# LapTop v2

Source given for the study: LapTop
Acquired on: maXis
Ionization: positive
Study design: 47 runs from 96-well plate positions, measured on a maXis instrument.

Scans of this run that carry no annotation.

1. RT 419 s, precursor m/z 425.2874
73.0518 80
107.0816 94
125.0982 107
129.0660 86
131.1027 100
133.0751 80
147.1203 82
170.9918 79
173.1046 86
201.1219 87
213.0743 91
229.1910 80
291.1602 93
306.2609 91
325.2520 80
422.2624 108
423.2805 107
425.2866 999

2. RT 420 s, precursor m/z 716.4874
325.2727 507
375.2438 291
375.2915 357
385.3074 357
401.2284 366
402.2372 300
414.2345 329
417.2203 281
419.2446 286
437.2576 296
449.2656 281
573.3200 413
602.0233 305
647.3403 394
650.4576 333
712.4545 319
713.4655 770
714.4609 999

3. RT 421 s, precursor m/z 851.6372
133.1084 456
159.1190 463
161.1498 543
184.0749 943
267.1586 519
309.1610 480
322.1360 456
331.2169 599
437.2555 448
442.2346 487
583.9758 463
639.4204 560
647.3464 543
658.7890 495
663.4112 456
807.9985 951
848.6402 463
849.5610 999

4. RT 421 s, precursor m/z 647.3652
142.9368 544
151.0489 261
239.0842 210
283.1241 185
284.1084 205
313.2029 244
333.1588 205
337.2314 247
447.3196 185
483.3633 182
527.3896 999
528.3856 474
556.0703 177
567.3834 345
589.3463 264
612.3972 213
644.5143 182
645.4321 471

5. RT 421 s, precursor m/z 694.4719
142.0845 61
175.1568 53
235.2213 81
277.2123 60
332.1963 51
347.2516 103
350.3074 47
367.2784 56
399.2117 51
571.4316 75
635.4270 50
690.4794 58
690.9246 63
691.3671 999
691.4567 172
692.3711 721
692.4266 259
692.4703 148

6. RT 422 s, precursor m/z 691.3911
142.9381 308
176.0791 119
317.2117 131
347.2574 124
351.1719 133
359.2183 140
363.2067 151
377.2447 169
417.2242 162
464.3163 119
571.4136 999
572.4174 349
588.4294 148
629.4233 137
675.4464 115
688.4057 130
688.4536 117
689.4517 447

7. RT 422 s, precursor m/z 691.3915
142.9390 280
151.0415 259
195.0578 211
261.1423 257
317.1713 193
319.1827 211
365.1255 247
391.2436 193
412.4433 203
417.2230 244
435.2973 177
571.4178 999
572.4130 411
612.5641 177
631.4439 221
688.4463 216
688.4655 177
689.4493 750

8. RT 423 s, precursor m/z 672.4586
123.1242 309
167.0312 270
227.1573 270
314.6700 283
347.2520 698
375.2156 327
397.2117 292
401.2305 318
476.3004 331
513.3252 301
519.3737 296
589.4287 464
590.4323 844
668.4079 274
669.4214 999
669.9367 367
670.4144 535
670.4515 552

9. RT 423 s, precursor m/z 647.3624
132.0836 174
158.1121 197
209.1063 174
210.1122 178
283.1067 266
388.9285 184
422.2255 190
459.3118 216
483.3568 190
491.3513 197
527.3893 431
528.3920 298
531.3264 181
559.3055 263
587.4191 266
603.3656 241
644.4188 219
645.4260 999

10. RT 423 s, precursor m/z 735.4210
142.9414 163
239.0884 119
265.1037 137
309.1281 121
337.2495 119
360.2563 119
423.2027 133
556.4621 135
615.4402 999
616.4399 126
617.4502 122
618.3658 163
631.4196 132
650.9282 119
731.4659 122
732.4877 182
733.3660 122
733.4792 573

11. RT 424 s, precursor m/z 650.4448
133.1018 79
159.1214 124
197.0814 131
209.1132 89
281.1320 81
335.2099 91
410.7328 85
429.3697 98
535.3545 80
630.4507 89
644.0194 83
646.4175 84
647.3389 999
647.4274 349
647.4368 328
647.8184 81
648.3401 321
648.4374 378

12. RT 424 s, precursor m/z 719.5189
136.0114 322
153.0867 344
157.0985 497
159.1214 322
184.0690 513
251.0957 322
347.2522 373
365.1647 333
369.7046 339
400.3132 350
419.2439 508
430.2808 350
463.2501 423
650.4210 858
650.9294 384
715.4615 587
717.4810 999
717.5510 327

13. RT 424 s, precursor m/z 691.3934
163.1197 283
223.0936 292
239.0850 306
247.1273 306
251.1966 278
347.2573 292
351.1727 363
361.2309 302
365.1320 405
389.2396 316
499.5490 302
561.3580 335
571.4197 942
633.4286 297
650.4181 368
674.4585 363
688.4637 405
689.4528 999

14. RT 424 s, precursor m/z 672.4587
157.0992 143
227.1338 123
263.1367 116
283.2621 131
347.2542 999
348.2570 136
377.1828 126
389.2634 146
433.3387 108
437.3468 110
483.3026 133
589.4525 134
613.4406 106
641.9279 141
668.4535 234
669.3543 108
669.4278 383
670.4362 187

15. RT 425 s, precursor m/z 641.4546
189.1233 480
283.2608 507
298.1682 338
345.2038 464
347.2546 415
365.1255 519
409.3476 693
432.8007 502
469.3549 497
529.3142 459
603.4537 344
607.3990 333
608.4320 398
623.4025 377
637.4532 371
638.4131 535
639.3527 453
639.4190 999

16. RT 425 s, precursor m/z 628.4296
261.1568 368
287.1958 351
311.2753 302
316.6948 294
331.1502 351
332.1636 355
347.2495 408
389.2578 412
401.3326 351
439.3589 443
447.2974 403
624.4283 307
625.4084 329
625.4236 999
625.4618 351
626.3821 438
626.4312 421
626.4751 640

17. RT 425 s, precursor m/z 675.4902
184.0724 456
226.8070 391
237.1098 487
347.2550 786
359.2080 426
361.2329 350
407.1419 320
419.2216 467
515.3184 401
561.3283 487
607.3977 385
641.4374 522
671.4307 335
672.4333 517
672.4424 700
672.9247 355
672.9471 391
673.4391 999

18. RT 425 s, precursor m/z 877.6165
150.1338 305
185.0840 261
203.1067 248
365.1897 239
447.2545 256
457.2346 234
503.2874 234
509.3440 508
535.3571 265
578.4194 243
625.3384 398
633.4354 252
715.5080 265
835.6060 243
874.5579 332
874.5975 248
874.6489 345
875.5665 999

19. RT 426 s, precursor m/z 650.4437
195.0990 204
211.0992 293
240.1048 207
283.2613 204
307.8081 176
321.1730 235
325.1998 248
325.2665 243
333.1610 204
359.2247 235
367.2794 215
383.2202 193
453.3352 176
591.3273 184
647.3379 637
647.4617 812
648.3470 369
648.4536 999

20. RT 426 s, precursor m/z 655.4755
151.1174 279
172.0519 289
189.1152 304
213.1644 289
240.1141 299
265.1440 318
283.2603 338
313.2076 695
317.1550 441
320.1404 279
333.1757 299
498.3543 284
511.3389 593
635.4125 421
639.4144 333
652.4074 289
652.5031 294
653.4220 999

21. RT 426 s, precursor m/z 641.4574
127.0789 163
229.1429 232
287.2409 176
317.1710 314
343.2263 176
345.2057 261
401.2250 221
428.2169 168
571.3882 163
606.3960 999
606.8903 466
607.3958 405
625.4418 171
637.4222 176
638.4376 346
638.4761 381
639.4219 762
639.9255 208

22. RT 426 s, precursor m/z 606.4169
169.0859 198
211.0912 331
241.1874 214
249.1427 224
261.0427 214
265.0743 280
283.2613 410
296.1593 255
317.1665 337
360.2450 198
365.1355 224
435.3321 198
475.3765 211
505.3436 198
603.3404 403
603.4313 999
603.8668 227
604.4291 750

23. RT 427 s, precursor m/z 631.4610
95.0856 218
221.1109 171
255.1543 154
285.1415 169
333.1839 321
334.1766 197
375.1997 255
376.9857 178
389.2444 178
501.3283 173
505.3292 164
551.3391 166
563.3819 189
593.9071 161
628.4128 999
628.9071 815
629.4114 815
629.9050 255

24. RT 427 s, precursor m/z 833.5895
142.1341 655
184.0764 944
193.0873 644
197.0758 655
209.0815 976
239.0889 732
242.0653 644
314.3033 655
361.1721 688
391.2458 688
506.3510 965
573.4816 843
575.5045 644
631.3947 688
784.5070 655
830.4879 822
830.5610 999
831.5468 877

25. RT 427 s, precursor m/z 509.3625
82.1124 347
109.0641 368
149.0975 395
154.0847 354
163.1019 333
175.1109 430
197.0775 999
216.1389 444
237.0975 382
247.2410 395
256.0705 347
300.2423 354
313.2720 902
361.9720 347
449.5070 354
467.3425 437
507.3152 458
507.3550 707

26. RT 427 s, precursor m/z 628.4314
186.1270 503
227.1292 574
241.0701 480
243.1711 614
285.1885 551
331.1807 629
333.1669 834
348.2574 496
419.3474 511
423.3295 811
425.3442 488
505.3268 488
519.8633 543
563.3998 543
625.3977 685
625.4849 496
626.3907 535
626.4066 999

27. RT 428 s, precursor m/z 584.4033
121.0698 566
150.1459 566
173.1351 822
195.0939 884
201.1288 574
283.2634 592
284.2710 681
295.2228 654
301.1474 566
317.1660 787
421.2619 601
431.3045 698
484.3690 795
517.3682 628
563.4236 601
580.4216 592
581.3857 999
582.3909 928

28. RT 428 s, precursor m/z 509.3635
121.1004 625
123.0824 474
130.0824 301
146.1138 290
149.1218 290
175.1515 290
189.1626 296
197.0809 999
199.0825 335
225.1418 340
283.1538 296
313.2753 792
349.7023 296
447.3174 290
450.0217 329
467.3631 859
468.3549 447
507.3630 736

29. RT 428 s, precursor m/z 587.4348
139.1134 55
146.0970 55
172.1145 56
185.1176 70
233.0213 58
240.9282 60
249.1537 75
260.1244 52
261.1664 54
314.1765 55
331.1737 65
448.3442 53
583.8843 68
584.2640 55
584.3804 999
584.8793 721
585.3843 671
585.8784 188

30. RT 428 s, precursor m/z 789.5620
127.0362 152
151.0407 145
184.0762 226
268.1428 145
309.1667 164
364.2533 147
400.2138 157
461.2346 150
461.2769 164
465.3092 169
507.2687 238
589.4137 194
785.1353 162
785.5516 184
786.0513 999
786.5463 191
787.5126 363
787.6172 160

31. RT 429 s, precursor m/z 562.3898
109.1015 70
207.1333 65
217.1282 57
233.1100 69
251.1322 67
261.1458 256
261.1777 55
324.2024 53
359.2253 72
491.3382 67
505.3303 54
523.1194 59
548.2058 56
559.1337 81
559.3522 75
559.4143 999
560.3442 69
560.4178 490

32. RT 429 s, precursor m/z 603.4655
121.1004 446
165.0803 515
243.1432 377
246.1448 741
274.1463 540
317.1704 522
347.2337 377
370.2085 377
391.8636 377
427.3962 383
428.3607 396
430.2173 484
505.3371 402
522.4101 389
563.3197 371
600.3939 471
601.4026 999
601.4662 496

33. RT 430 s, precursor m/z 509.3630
80.9506 228
100.8712 236
105.0694 224
105.0907 220
122.1113 286
133.1059 323
141.0764 216
141.1000 328
147.1189 269
197.0782 999
253.1018 551
271.2321 216
313.2708 709
467.3469 274
479.4086 224
506.3505 228
507.3196 369
507.3561 440

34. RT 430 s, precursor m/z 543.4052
81.0974 114
102.9671 125
105.0705 211
127.0385 134
181.0882 127
200.1192 116
211.0876 120
240.2465 153
247.1660 141
253.1070 116
264.1848 127
320.2291 120
356.1615 127
396.8829 127
487.2342 132
540.3539 999
540.8581 841
541.3553 331

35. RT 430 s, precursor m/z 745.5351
149.0951 427
160.8141 458
213.1236 427
249.1050 450
265.2330 427
302.0782 427
325.1947 442
328.1923 496
391.2086 435
417.2131 450
447.2702 465
463.2448 534
527.3521 656
548.3688 458
725.5054 526
742.5193 450
743.4698 999
743.5293 587

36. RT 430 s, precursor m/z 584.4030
109.1024 577
201.0091 422
207.1308 571
227.1334 416
257.2525 391
261.1482 428
291.1534 490
301.2183 446
318.1816 509
413.3673 477
421.2599 441
429.2982 540
502.4020 422
516.3301 446
581.4090 999
582.3619 626
582.3964 856
582.4374 546

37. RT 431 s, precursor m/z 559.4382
105.0744 87
205.1242 97
233.1111 164
239.1996 104
261.1400 152
274.0230 96
275.0807 130
301.0250 94
301.2112 999
302.2115 301
314.2045 94
343.2542 99
347.2526 178
349.2672 99
376.8506 96
473.3685 97
501.3452 104
557.3945 296

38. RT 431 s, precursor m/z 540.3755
97.1102 165
105.1172 165
128.0690 167
207.1394 199
216.9290 170
225.1119 236
283.1603 216
286.3348 176
313.2773 202
333.2282 173
378.2803 170
383.3445 179
408.3882 369
465.3150 312
481.3633 190
537.3715 928
538.3555 999
538.3833 255

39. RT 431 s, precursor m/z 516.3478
95.0839 218
119.0889 260
175.1088 490
202.1228 336
203.1227 300
239.2323 260
248.1295 430
249.1326 312
257.2466 999
258.2523 539
266.1411 251
344.1743 215
400.3091 221
456.3077 260
457.3096 342
479.3432 239
513.3680 212
514.3600 324

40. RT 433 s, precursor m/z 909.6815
267.1633 336
387.2477 355
389.2432 445
425.2151 355
453.3047 521
463.3274 535
481.3516 999
521.3554 369
522.3734 384
567.3463 417
631.4504 341
681.4740 440
905.5864 663
905.6448 497
906.5062 393
906.6253 606
907.5736 824
907.6282 781

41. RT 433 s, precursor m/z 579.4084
54.9881 153
77.0517 136
121.1047 166
142.0819 148
163.1094 158
177.7903 141
233.1364 153
267.1180 999
275.1300 153
279.1523 143
301.2104 312
313.2752 183
319.2172 153
441.2225 163
523.3510 156
541.4379 146
576.4003 200
577.3999 465

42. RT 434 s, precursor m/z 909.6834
133.1024 661
184.0675 623
210.0802 548
389.2339 533
441.2208 638
441.2360 601
481.3559 781
505.2805 563
509.3450 556
522.3556 653
571.4075 563
580.3953 511
590.3450 511
625.3622 593
632.8739 503
906.5915 999
907.5745 811
907.6429 518

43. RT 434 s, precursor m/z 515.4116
105.0702 200
125.0980 387
135.0815 216
139.0804 200
141.0691 212
157.1067 200
181.0853 204
227.0732 221
227.1259 204
228.1292 350
259.8806 200
273.1839 212
320.2358 208
327.2811 216
399.2789 208
401.9018 237
451.2452 233
513.3629 999

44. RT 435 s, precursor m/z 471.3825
118.9717 426
163.0383 426
185.1299 408
185.9642 434
188.0690 478
188.1236 400
189.1533 469
199.1441 573
250.0725 417
315.1640 408
319.2547 512
330.1585 426
331.1999 521
400.3488 452
405.1017 469
453.3602 434
458.4852 443
469.3576 999

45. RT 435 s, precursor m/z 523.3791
93.0749 76
165.1731 80
181.0911 76
209.0778 431
210.0903 85
211.0941 999
212.0973 137
240.2463 75
250.8436 75
257.2455 122
267.1208 273
293.1689 80
313.2743 992
314.2775 266
320.0938 82
335.2001 83
335.2571 104
521.3452 848

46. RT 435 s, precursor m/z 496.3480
80.8987 456
121.1028 448
123.0815 758
125.0947 525
145.0987 474
164.1549 896
208.0935 465
213.1090 448
233.2154 482
243.1211 637
271.2222 448
313.2693 715
372.2744 525
379.2864 603
435.3402 456
477.3347 465
493.3422 999
494.3594 964

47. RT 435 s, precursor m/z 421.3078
103.0539 769
107.0856 769
137.1105 661
145.0963 769
157.0162 738
161.1017 630
169.0974 707
189.1615 676
191.0698 723
196.1249 845
203.1773 630
208.0533 799
225.1596 692
251.1432 692
263.1449 692
265.2005 845
307.7311 999
338.7520 661

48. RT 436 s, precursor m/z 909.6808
153.1309 356
384.3184 388
401.2605 351
421.2943 415
441.2196 749
507.3472 393
507.3770 409
514.3488 420
521.3520 420
523.3549 999
524.3561 430
647.4806 510
905.5644 569
906.7562 356
907.3569 388
907.5401 611
907.5959 845
907.6385 515

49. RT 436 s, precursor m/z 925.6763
211.0911 61
229.9235 49
247.9337 65
321.9267 73
521.3406 44
523.3581 460
524.3629 143
525.3637 112
545.3308 48
565.9635 77
677.9756 110
789.9895 187
790.9913 65
922.0099 999
922.1555 110
922.6160 54
923.0071 468
923.5988 64

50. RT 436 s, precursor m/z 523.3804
95.0840 122
107.0843 66
109.0984 114
147.1202 66
163.7934 66
209.0788 379
209.1146 73
211.0937 999
212.1005 301
214.1816 77
243.1184 72
267.1204 215
273.9143 76
313.2716 558
314.2752 265
315.2802 90
521.3455 888
521.4786 83

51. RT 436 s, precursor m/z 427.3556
95.0828 566
107.0836 554
126.9107 554
139.1157 662
149.1315 988
173.1296 614
218.2049 698
224.1582 554
224.8435 542
242.1550 626
257.2269 626
289.1920 626
295.2360 578
327.0764 542
383.8274 554
391.3323 566
409.3354 554
425.2981 999

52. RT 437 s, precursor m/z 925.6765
229.9211 91
247.9303 65
250.9178 54
321.9261 90
411.9392 54
521.3501 74
523.3582 233
524.3602 164
545.3277 54
545.9554 63
657.9578 60
677.9784 157
789.9907 193
922.0111 999
923.0126 373
923.5826 67
923.6376 89
924.0180 61

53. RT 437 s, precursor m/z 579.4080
95.0460 215
113.0245 264
175.1119 414
177.0924 345
200.0460 219
212.0913 215
263.1611 365
267.1185 776
313.2708 288
323.1415 280
324.1646 231
351.2099 207
377.3294 207
430.2559 207
545.3647 236
559.3713 219
576.3998 528
577.3990 999

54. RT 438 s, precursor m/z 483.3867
97.0631 113
97.1023 214
109.1004 146
125.0968 209
133.0682 146
144.9909 132
159.1389 120
171.1028 377
184.0882 139
193.1177 113
194.1277 132
227.1321 190
228.1385 137
233.2266 122
322.8321 115
411.3078 139
421.2862 130
481.3497 999

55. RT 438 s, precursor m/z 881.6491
267.1212 237
291.2178 175
381.1987 234
383.3125 199
449.3191 177
521.3364 215
522.3486 239
523.3604 999
524.3649 372
545.3398 215
546.3469 147
561.3560 151
877.5259 149
877.5708 156
878.5656 177
879.4595 177
879.5450 153
879.5944 403

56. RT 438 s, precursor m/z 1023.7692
209.0767 14
211.0934 66
267.1222 27
313.2726 19
521.3433 202
522.3475 92
523.3610 999
524.3632 294
525.3649 59
526.3666 13

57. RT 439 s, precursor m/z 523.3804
107.0836 57
132.1202 41
209.0772 174
210.0907 44
211.0940 463
212.1000 42
214.0885 41
227.1406 52
245.1414 62
267.1204 117
269.1231 42
313.2702 291
314.2731 68
332.8923 47
379.2788 53
516.9715 47
518.2549 51
521.3437 999

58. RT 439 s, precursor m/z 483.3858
95.0847 236
97.1020 361
107.0839 452
117.0706 274
125.0949 294
153.0979 169
157.0860 160
164.0862 160
171.1024 918
172.1074 370
189.1255 172
200.2430 178
221.2281 216
227.1236 271
239.2343 376
303.1991 172
315.7295 166
481.3398 999

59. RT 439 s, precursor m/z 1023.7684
211.0945 14
267.1186 10
521.3448 101
522.3472 34
523.3602 999
524.3640 252
525.3657 55
526.3666 12

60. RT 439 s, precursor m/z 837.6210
233.0785 307
237.1373 318
249.0799 341
317.1512 346
369.2408 346
433.3427 352
464.3802 307
465.3150 483
493.3543 363
495.3487 352
513.3321 415
521.3450 562
522.3418 403
523.3599 858
524.3744 369
573.3510 397
601.3304 380
835.5644 999

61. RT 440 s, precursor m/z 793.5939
148.0794 361
184.0708 701
184.1031 345
205.1294 288
211.1165 303
220.1303 309
227.1334 403
251.1366 293
269.1476 293
319.1831 356
321.2599 288
369.2840 309
491.2720 491
535.2969 350
748.4592 298
789.4772 314
790.5383 298
791.5303 999

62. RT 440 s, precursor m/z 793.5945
135.0852 397
161.1370 602
171.0775 411
210.1697 452
251.0987 431
301.2169 452
373.2181 404
401.2485 411
417.2605 445
471.2403 431
488.2308 431
499.2598 404
547.3677 520
677.4464 417
789.6057 465
790.8746 431
791.5386 999
791.6410 404

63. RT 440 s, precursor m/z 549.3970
95.9379 244
108.0860 206
137.9827 206
156.1552 264
184.0717 252
211.0918 306
215.1517 206
221.0664 239
233.1233 268
265.1228 215
267.1189 417
275.1597 210
339.2875 376
373.2406 223
418.9179 244
433.3094 215
547.3590 999
547.7493 210

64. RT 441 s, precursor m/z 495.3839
49.0274 430
128.0805 379
135.1222 336
162.9951 314
170.1062 314
175.1092 634
183.0978 562
191.1715 314
222.0788 438
288.2053 357
313.2682 999
327.2201 343
381.2726 817
382.2871 336
416.2562 357
423.3015 591
460.8898 357
493.3499 401

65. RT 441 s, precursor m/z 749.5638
144.0896 320
225.1208 315
247.0314 315
275.2079 315
305.1724 391
369.0851 337
377.2675 309
401.4357 347
419.2350 402
420.2628 369
505.3543 331
577.4036 440
670.4464 369
685.4511 353
745.5087 478
746.5181 375
747.4681 652
747.5056 999

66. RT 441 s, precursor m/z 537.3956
99.0064 205
111.0061 194
138.0551 209
163.1278 209
170.0828 190
175.0276 197
207.1009 257
209.0843 205
239.2318 269
246.1508 194
308.1987 213
313.2745 272
322.2320 197
425.2176 197
478.2274 201
493.3544 209
535.3655 999
535.4323 265

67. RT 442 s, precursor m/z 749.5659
105.0732 462
249.1438 411
277.1426 457
629.4473 399
746.5330 714
747.5007 999
747.5352 902

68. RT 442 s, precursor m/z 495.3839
95.0867 417
183.0914 768
187.9709 365
191.1771 373
205.1636 358
220.1775 373
239.1228 715
299.1716 380
313.2709 991
371.2393 373
381.2758 477
382.2756 633
392.3794 380
441.3607 365
457.3024 388
469.3430 403
492.3815 365
493.3597 999

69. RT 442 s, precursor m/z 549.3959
93.0768 170
131.0853 177
139.0735 214
163.0841 204
176.0948 163
181.0936 211
211.0959 282
232.1326 200
237.1036 194
249.1426 190
321.1122 170
322.2393 167
335.1492 187
461.3661 177
546.3976 248
547.2888 217
547.3596 999
547.4544 309

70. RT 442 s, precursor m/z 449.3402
95.0857 802
105.0745 923
109.0662 666
134.1071 787
142.0749 817
146.1041 772
169.8833 787
205.0781 711
206.0818 757
263.1740 696
279.1159 757
281.1828 999
283.9540 923
339.2976 832
352.7507 681
359.9657 711
370.7223 696
395.3156 878

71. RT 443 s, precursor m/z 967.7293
239.1265 102
295.1916 63
315.2256 93
349.2115 65
383.3041 72
485.2578 67
491.3300 65
494.3338 69
495.3658 999
496.3697 403
497.3635 166
527.3303 62
561.3670 59
664.4312 61
763.1599 63
963.6459 85
963.6677 84
965.6370 216

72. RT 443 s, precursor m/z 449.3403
119.0651 592
119.0870 569
132.0951 500
141.0032 616
146.1066 685
147.1203 546
196.9949 558
204.8021 534
209.1104 627
255.1677 500
265.2331 592
267.2091 569
287.2745 639
343.2322 581
354.0144 604
445.2883 731
447.3165 999
447.3239 824

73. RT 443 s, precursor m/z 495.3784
88.0771 606
95.0828 630
105.0969 570
111.1215 618
135.0784 594
137.0920 594
168.1563 582
234.1519 594
313.2798 999
313.3381 618
323.1861 582
339.2885 868
379.0079 642
387.2402 630
409.2552 594
441.3679 880
469.7310 808
493.3611 784

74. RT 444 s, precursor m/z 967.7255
179.1108 256
223.1382 256
225.1180 401
449.3235 290
481.3832 286
485.2506 512
491.3387 320
492.3394 290
493.3371 252
495.3581 969
523.3665 311
657.3604 252
894.5524 260
962.9441 265
963.6210 320
963.6624 277
964.6232 393
965.6345 999
